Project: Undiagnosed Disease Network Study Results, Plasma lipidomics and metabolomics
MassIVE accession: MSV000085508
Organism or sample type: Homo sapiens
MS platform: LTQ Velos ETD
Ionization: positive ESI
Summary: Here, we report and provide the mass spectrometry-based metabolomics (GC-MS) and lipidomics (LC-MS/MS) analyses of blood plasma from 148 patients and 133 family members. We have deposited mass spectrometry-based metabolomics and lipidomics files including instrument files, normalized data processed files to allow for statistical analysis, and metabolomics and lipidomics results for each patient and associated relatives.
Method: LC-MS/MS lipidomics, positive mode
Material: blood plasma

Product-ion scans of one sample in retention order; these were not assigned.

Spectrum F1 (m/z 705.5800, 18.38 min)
(184.0730,1000)
(185.0765,257)
(186.0773,102)

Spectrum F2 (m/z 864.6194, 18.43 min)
(520.5861,50)
(521.4971,56)
(522.5034,81)
(732.6877,154)
(733.6725,532)
(805.9382,61)
(806.6199,1000)
(846.7538,409)

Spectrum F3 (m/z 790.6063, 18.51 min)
(184.0410,147)
(649.4936,144)
(732.5724,1000)

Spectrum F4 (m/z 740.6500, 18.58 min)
(184.0926,1000)
(185.0354,231)
(186.1134,95)
(599.6005,43)
(710.8748,129)
(722.7047,161)
(740.6493,80)

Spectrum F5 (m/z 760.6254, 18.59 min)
(146.9817,102)
(184.0732,266)
(185.0768,58)
(577.5622,1000)
(701.5548,490)

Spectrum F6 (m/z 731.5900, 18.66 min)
(184.0766,1000)
(185.0866,296)
(186.1927,110)
(713.6783,163)

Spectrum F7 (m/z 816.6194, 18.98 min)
(184.0924,46)
(631.6780,161)
(675.5482,110)
(758.6079,1000)

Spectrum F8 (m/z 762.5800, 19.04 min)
(124.9996,40)
(184.0730,1000)
(185.0767,422)
(186.0774,451)
(187.0806,112)

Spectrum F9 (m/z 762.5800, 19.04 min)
(184.0573,1000)
(185.0520,507)
(186.0326,497)
(187.0573,138)

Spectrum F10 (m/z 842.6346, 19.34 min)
(146.9814,418)
(184.0729,547)
(265.2693,46)
(265.2854,46)
(288.2570,48)
(326.7695,56)
(517.2614,58)
(637.5164,195)
(659.5006,1000)
(783.5108,130)

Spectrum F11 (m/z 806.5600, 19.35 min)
(146.9817,510)
(184.0733,65)
(601.5184,273)
(623.5007,1000)
(747.4927,572)
(806.5670,333)

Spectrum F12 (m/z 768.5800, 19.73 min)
(184.1001,1000)
(185.0796,199)
(186.0884,44)
(526.3880,41)
(527.3897,80)

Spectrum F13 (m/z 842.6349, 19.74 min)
(184.0917,137)
(528.4202,53)
(657.7186,77)
(701.2122,87)
(782.6501,110)
(783.6287,639)
(784.6783,1000)
(842.6445,132)

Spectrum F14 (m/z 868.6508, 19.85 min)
(462.4542,81)
(463.3832,69)
(528.4340,97)
(683.6524,96)
(807.6553,50)
(808.5777,373)
(809.6053,363)
(810.7507,1000)
(850.9857,83)
(851.9174,55)

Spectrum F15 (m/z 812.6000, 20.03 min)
(184.0721,1000)
(185.0611,173)
(752.5656,136)
(753.5710,79)

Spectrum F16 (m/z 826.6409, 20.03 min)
(106.0966,68)
(121.1233,69)
(152.1661,64)
(184.0731,1000)
(312.2294,74)
(326.6560,66)
(430.4813,60)
(528.3235,72)
(634.6152,66)
(701.3703,77)

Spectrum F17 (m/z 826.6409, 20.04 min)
(184.0161,362)
(462.3902,161)
(464.4461,254)
(690.9243,176)
(766.4053,259)
(767.5202,1000)
(768.5612,870)
(796.9025,131)
(808.5507,200)
(809.4224,199)

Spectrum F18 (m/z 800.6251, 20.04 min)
(184.0139,1000)
(185.0887,192)
(464.3698,117)
(520.4409,154)
(676.5581,103)
(741.5781,101)
(742.6667,315)
(768.7617,87)
(771.0035,90)
(771.6265,109)

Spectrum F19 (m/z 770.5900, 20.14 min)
(184.0457,1000)
(185.0359,220)
(186.0626,50)

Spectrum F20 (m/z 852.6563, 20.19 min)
(283.3508,60)
(478.3727,92)
(488.4066,114)
(734.6759,217)
(735.6144,1000)
(767.7762,83)
(792.4675,203)
(793.4915,575)
(794.6591,256)
(852.6445,501)

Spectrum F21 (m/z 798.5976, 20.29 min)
(184.0531,1000)
(673.6336,308)
(674.6016,264)
(739.5686,124)

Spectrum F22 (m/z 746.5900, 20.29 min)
(184.0669,1000)
(185.0289,240)
(186.0246,81)
(386.2612,43)
(605.5253,127)
(623.5367,66)
(703.4944,777)

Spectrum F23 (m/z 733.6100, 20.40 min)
(184.0317,1000)
(185.0430,299)
(186.0747,124)
(715.6682,196)

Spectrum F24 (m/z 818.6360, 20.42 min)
(184.0540,100)
(759.5887,184)
(760.6292,1000)

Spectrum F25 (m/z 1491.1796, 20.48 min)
(731.5704,510)
(732.6069,403)
(760.6178,687)
(761.6112,572)
(774.6827,90)
(775.7037,70)
(943.6686,1000)
(944.6766,899)

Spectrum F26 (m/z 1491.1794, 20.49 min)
(731.6844,510)
(760.7018,721)
(774.7360,78)
(943.7567,1000)

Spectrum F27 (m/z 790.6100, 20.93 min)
(184.0730,1000)
(185.0766,398)
(186.0774,402)
(187.0808,87)

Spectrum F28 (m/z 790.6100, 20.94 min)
(184.0836,1000)
(185.0761,444)
(186.0619,386)
(187.1039,85)

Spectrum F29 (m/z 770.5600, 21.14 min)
(627.6250,101)
(628.6571,191)
(629.6108,1000)
(711.5278,58)

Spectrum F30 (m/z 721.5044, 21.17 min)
(184.0669,1000)
(185.2187,90)
(186.1619,47)
(255.1661,46)
(269.3267,44)
(597.6875,156)
(703.6526,60)

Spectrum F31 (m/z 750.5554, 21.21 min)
(184.0966,1000)
(185.0759,203)
(364.3395,105)
(390.4330,152)
(392.3710,82)
(625.5932,652)
(626.6277,607)
(663.5259,69)
(707.6205,98)
(732.5977,61)

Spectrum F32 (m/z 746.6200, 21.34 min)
(184.0504,1000)
(185.0542,159)
(603.6100,50)
(604.6178,82)
(605.6370,531)
(728.8039,88)

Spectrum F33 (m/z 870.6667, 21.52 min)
(811.6478,126)
(812.6325,1000)

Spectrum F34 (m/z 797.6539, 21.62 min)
(184.0804,1000)
(185.0250,55)
(737.6153,141)
(738.6177,72)
(779.7116,137)

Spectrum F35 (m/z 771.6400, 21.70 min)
(184.0737,564)
(629.6869,104)
(630.5967,1000)
(753.6588,41)

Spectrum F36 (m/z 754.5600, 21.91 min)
(361.3431,139)
(362.3311,233)
(363.3053,136)
(392.3581,631)
(393.3546,1000)
(394.3435,569)
(736.6983,408)

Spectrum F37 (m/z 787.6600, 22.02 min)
(184.0632,1000)
(185.0701,166)
(186.0451,57)
(769.7874,142)

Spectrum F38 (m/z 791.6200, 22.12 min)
(184.0731,1000)
(185.0767,298)
(186.0775,180)

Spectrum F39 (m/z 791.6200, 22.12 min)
(184.0634,1000)
(185.0744,285)
(186.0689,135)
(762.0988,40)

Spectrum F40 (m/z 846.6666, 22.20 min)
(661.7559,219)
(787.7068,322)
(788.7183,1000)
(816.5065,88)

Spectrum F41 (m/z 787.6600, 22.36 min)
(184.0716,1000)
(185.0972,200)
(186.0329,48)
(768.6951,71)
(769.7552,133)

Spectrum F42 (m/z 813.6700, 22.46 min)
(184.0613,1000)
(185.0529,202)
(186.1584,52)
(753.5486,71)
(754.7149,41)
(755.7894,52)
(794.8497,67)
(795.7884,169)

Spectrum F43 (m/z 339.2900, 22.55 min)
(81.1095,174)
(95.1148,220)
(97.1117,131)
(109.0933,172)
(121.1133,189)
(135.1003,253)
(149.0949,173)
(247.2634,562)
(265.2388,1000)
(321.2477,188)

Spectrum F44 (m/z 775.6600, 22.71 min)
(184.0692,1000)
(185.0349,198)
(186.0692,48)
(756.6885,151)
(757.6804,93)

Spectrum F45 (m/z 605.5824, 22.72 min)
(299.2308,555)
(346.3314,475)
(569.7049,44)
(570.5457,615)
(588.5048,1000)

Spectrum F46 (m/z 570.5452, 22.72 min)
(123.1499,51)
(135.1269,94)
(137.1642,51)
(225.2342,446)
(254.3115,243)
(272.3310,1000)
(299.2759,498)
(328.4016,183)
(496.5591,105)
(553.5872,61)

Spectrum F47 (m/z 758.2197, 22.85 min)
(149.0447,188)
(184.0731,1000)
(221.0842,132)
(225.0427,92)
(281.0506,271)
(299.0613,205)
(341.0174,193)
(355.0696,118)
(359.0279,156)
(415.0361,142)

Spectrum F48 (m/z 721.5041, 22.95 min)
(184.0832,298)
(465.4489,273)
(591.4537,400)
(597.6182,324)
(661.5109,708)
(663.6066,417)
(694.7535,287)
(702.9954,308)
(703.7010,1000)
(704.7137,267)

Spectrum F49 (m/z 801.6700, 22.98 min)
(184.0489,1000)
(185.0421,171)
(782.7479,94)
(783.6819,102)
(801.6639,50)

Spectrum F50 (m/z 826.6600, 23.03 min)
(184.0492,1000)
(185.0185,206)
(186.0429,63)
(766.6267,51)
(767.6489,115)
(796.5208,227)
(797.2585,76)

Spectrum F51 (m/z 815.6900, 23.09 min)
(184.0646,1000)
(185.0082,250)
(186.0123,81)
(691.6093,69)
(756.5957,49)
(796.8770,43)
(797.7290,330)

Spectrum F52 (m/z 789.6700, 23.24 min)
(184.0924,1000)
(185.0475,170)
(770.7937,158)
(771.8027,72)

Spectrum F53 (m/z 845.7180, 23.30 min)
(184.0939,202)
(530.1340,190)
(531.1674,158)
(607.4468,137)
(630.6213,237)
(631.8180,116)
(816.4319,427)
(827.6995,386)
(836.4387,1000)
(837.2308,275)

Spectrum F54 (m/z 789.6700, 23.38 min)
(184.0663,1000)
(185.0903,200)
(186.0661,55)
(770.7502,92)
(771.7585,127)

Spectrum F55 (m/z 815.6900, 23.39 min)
(184.0815,1000)
(185.0529,265)
(186.0523,95)
(797.7603,281)

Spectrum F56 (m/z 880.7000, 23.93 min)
(184.0377,1000)
(185.0650,174)

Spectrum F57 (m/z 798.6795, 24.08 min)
(184.0729,1000)
(185.0768,61)
(264.2679,102)

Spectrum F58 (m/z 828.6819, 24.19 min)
(184.0301,1000)
(768.6912,40)
(798.4243,137)
(799.4447,105)
(810.7916,44)

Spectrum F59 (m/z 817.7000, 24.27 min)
(184.0308,1000)
(185.0826,268)
(186.0557,95)
(799.7503,275)

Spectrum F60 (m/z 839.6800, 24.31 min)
(146.9816,70)
(654.6148,83)
(655.6179,344)
(656.6218,759)
(779.6106,316)
(780.6131,1000)
(839.6879,239)
